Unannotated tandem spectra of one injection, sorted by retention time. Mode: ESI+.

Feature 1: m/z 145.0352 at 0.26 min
strong (>30%): 122.0193
medium (5-30%): 121.9661 84.9599 130.9817 126.9552 72.9374
weak (<5%): 55.9348 97.0077 62.9295 118.9675 104.0086 59.9409

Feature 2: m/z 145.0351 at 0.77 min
strong (>30%): 122.0192
medium (5-30%): 84.9598 121.9660 97.0075 126.9554
weak (<5%): 118.9672 104.0086

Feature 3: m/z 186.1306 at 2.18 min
strong (>30%): 163.1150 93.0366 79.0212 61.0109 117.9595 122.9641 145.1041
medium (5-30%): 75.0264 95.0161 77.0055 88.0217 116.9516 135.9704 62.9901 120.9649 145.9804 107.0523 118.9670

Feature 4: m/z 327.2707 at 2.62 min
strong (>30%): 95.0159 77.0055
medium (5-30%): 327.2738
weak (<5%): 83.0857 309.2601 97.1010 69.0702 81.0700 310.3086 96.0157

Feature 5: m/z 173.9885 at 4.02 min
strong (>30%): 132.0808
medium (5-30%): 118.0653 62.9066 54.9018

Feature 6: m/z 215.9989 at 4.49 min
strong (>30%): 87.9770 173.9884
medium (5-30%): 185.0772 198.1013 93.8611 77.0770

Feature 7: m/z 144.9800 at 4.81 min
strong (>30%): 121.9661
medium (5-30%): 62.9295 103.9555 144.9821

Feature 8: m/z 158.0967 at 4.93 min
strong (>30%): 158.0965
medium (5-30%): 90.9768
weak (<5%): 116.9325 57.0704

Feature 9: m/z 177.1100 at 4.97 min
strong (>30%): 177.1138 136.0867
medium (5-30%): 135.0918

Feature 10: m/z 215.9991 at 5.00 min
strong (>30%): 87.9770 173.9885
medium (5-30%): 110.0218
weak (<5%): 120.0217 74.0967 83.9534

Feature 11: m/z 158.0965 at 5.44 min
strong (>30%): 158.0966
medium (5-30%): 90.9767
weak (<5%): 117.9597 102.0910 57.0705 92.9957 53.8920

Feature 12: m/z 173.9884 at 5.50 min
strong (>30%): 132.0807
medium (5-30%): 81.9905 114.0109 76.8770

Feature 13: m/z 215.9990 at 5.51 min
strong (>30%): 87.9770 173.9882
weak (<5%): 209.1017 179.0192 131.8873 60.0123

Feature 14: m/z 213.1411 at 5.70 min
strong (>30%): 213.1415
medium (5-30%): 129.0480 145.0434 195.1307 197.1093 93.9655 118.9905

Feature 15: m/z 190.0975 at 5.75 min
strong (>30%): 190.0958 107.0603
medium (5-30%): 148.0868 125.0711 149.0820 84.0445 172.0866 150.0548 149.0706 173.1073 173.0825 108.0554 149.1070 150.0661
weak (<5%): 175.1099 66.0341 108.9041 108.0807

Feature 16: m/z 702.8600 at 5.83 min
strong (>30%): 226.9516 158.9640 90.9766
medium (5-30%): 362.9256
weak (<5%): 294.9380

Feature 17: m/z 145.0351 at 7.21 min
strong (>30%): 122.0192 121.9661
medium (5-30%): 84.9599 126.9552 62.9295 118.9677 103.9554 97.0076
weak (<5%): 55.9349 104.0087 72.9374 78.9971 90.9477

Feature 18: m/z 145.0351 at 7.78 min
strong (>30%): 122.0191
medium (5-30%): 121.9660 84.9598 126.9555
weak (<5%): 104.0087 97.0077 102.9704 145.0349 103.9557

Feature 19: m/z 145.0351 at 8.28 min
strong (>30%): 122.0191
medium (5-30%): 84.9598 121.9660 97.0078 126.9556
weak (<5%): 118.9675

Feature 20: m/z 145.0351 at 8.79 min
strong (>30%): 122.0192
medium (5-30%): 84.9597 121.9660 97.0077
weak (<5%): 126.9553

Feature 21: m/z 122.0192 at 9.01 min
strong (>30%): 122.0192
medium (5-30%): 97.0076 116.9660 78.9971
weak (<5%): 80.9451 99.0029 104.0086 60.9869 80.9928 79.0544 95.0493 80.0495 80.9307 62.9294 80.0952 98.9557 84.9595 74.9268

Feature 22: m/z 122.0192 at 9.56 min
strong (>30%): 122.0192
medium (5-30%): 97.0075 116.9661 78.9971
weak (<5%): 99.0031 104.0086 80.9451 60.9869 120.0233 62.9294 98.9554 100.0246 60.9898

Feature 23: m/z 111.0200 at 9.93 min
strong (>30%): 88.0043 70.9421 97.0096
medium (5-30%): 89.0020 70.9581 88.9524 87.0042 98.0073 69.9343 88.9685 55.0548
weak (<5%): 69.0450 70.0654 78.9990 77.9992 93.0701

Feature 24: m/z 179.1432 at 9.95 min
strong (>30%): 179.1428 155.9747
medium (5-30%): 119.0493 140.9515 56.9653 96.9377 102.9480
weak (<5%): 91.0542 137.9637 116.0024 143.1729 72.9375 116.9712 151.9557 119.9501 84.9376 62.9942

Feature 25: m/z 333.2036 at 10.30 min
strong (>30%): 333.2033
medium (5-30%): 268.8709 286.8825 115.9639 291.8653 309.8763 228.8783 286.8561 246.8867 268.1908
weak (<5%): 177.9974

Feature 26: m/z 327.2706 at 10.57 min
strong (>30%): 95.0158 77.0056 327.2739
medium (5-30%): 310.3105 263.8905
weak (<5%): 81.0705 137.0518 149.0271 83.0853 95.0853 73.1041 61.9438

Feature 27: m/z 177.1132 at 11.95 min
strong (>30%): 177.1142 136.0871

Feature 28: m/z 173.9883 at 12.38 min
strong (>30%): 132.0805

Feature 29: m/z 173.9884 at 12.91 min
strong (>30%): 132.0808
medium (5-30%): 159.1041 87.9769 54.0207

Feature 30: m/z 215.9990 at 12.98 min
strong (>30%): 87.9770 173.9885
weak (<5%): 205.9742 65.9348 98.0095 54.0364 59.0551

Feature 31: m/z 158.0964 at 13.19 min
strong (>30%): 158.0965
medium (5-30%): 90.9767
weak (<5%): 102.0913 117.9594 97.0105 58.0729

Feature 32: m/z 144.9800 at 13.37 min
strong (>30%): 121.9662
medium (5-30%): 62.9295 103.9556 144.9822

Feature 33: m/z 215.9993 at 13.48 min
strong (>30%): 87.9771 173.9888
weak (<5%): 202.1653 174.1038 102.0726 177.9566 178.1618 142.9235 71.0211 59.9845

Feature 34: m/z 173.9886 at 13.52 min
strong (>30%): 132.0809
medium (5-30%): 118.0650

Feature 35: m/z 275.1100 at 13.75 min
strong (>30%): 275.1104
medium (5-30%): 216.0759 216.1125 234.0842 168.8643 202.0915 205.0164 84.0249 121.9335

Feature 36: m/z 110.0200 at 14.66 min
strong (>30%): 87.0041
medium (5-30%): 77.9989 88.0042 69.9342 96.0093
weak (<5%): 97.0095 72.9373 90.9476 86.0064

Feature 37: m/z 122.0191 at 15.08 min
strong (>30%): 122.0191
medium (5-30%): 97.0076 62.9294 116.9661
weak (<5%): 78.9972 104.0086 99.0031 72.9373 103.9555 80.9304 60.9869 80.9451 120.0235 95.0490 90.9480 63.9276 80.9402 105.8468

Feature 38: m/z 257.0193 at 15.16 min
strong (>30%): 111.0891
medium (5-30%): 251.8483 189.0320 195.8951 252.8514 178.8920 84.9595
weak (<5%): 51.0535

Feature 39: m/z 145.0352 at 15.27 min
strong (>30%): 122.0192 121.9661
medium (5-30%): 84.9599 126.9554 62.9294 118.9675 103.9557 97.0075
weak (<5%): 72.9375 90.9475 55.9349

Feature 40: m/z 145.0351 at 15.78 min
strong (>30%): 122.0192
medium (5-30%): 84.9597 121.9664 126.9554 97.0077
weak (<5%): 103.9558

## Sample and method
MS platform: Q Exactive
Run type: blank
Data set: ABX 3D Mouse Plates 22-28
Keywords: 3DMouse
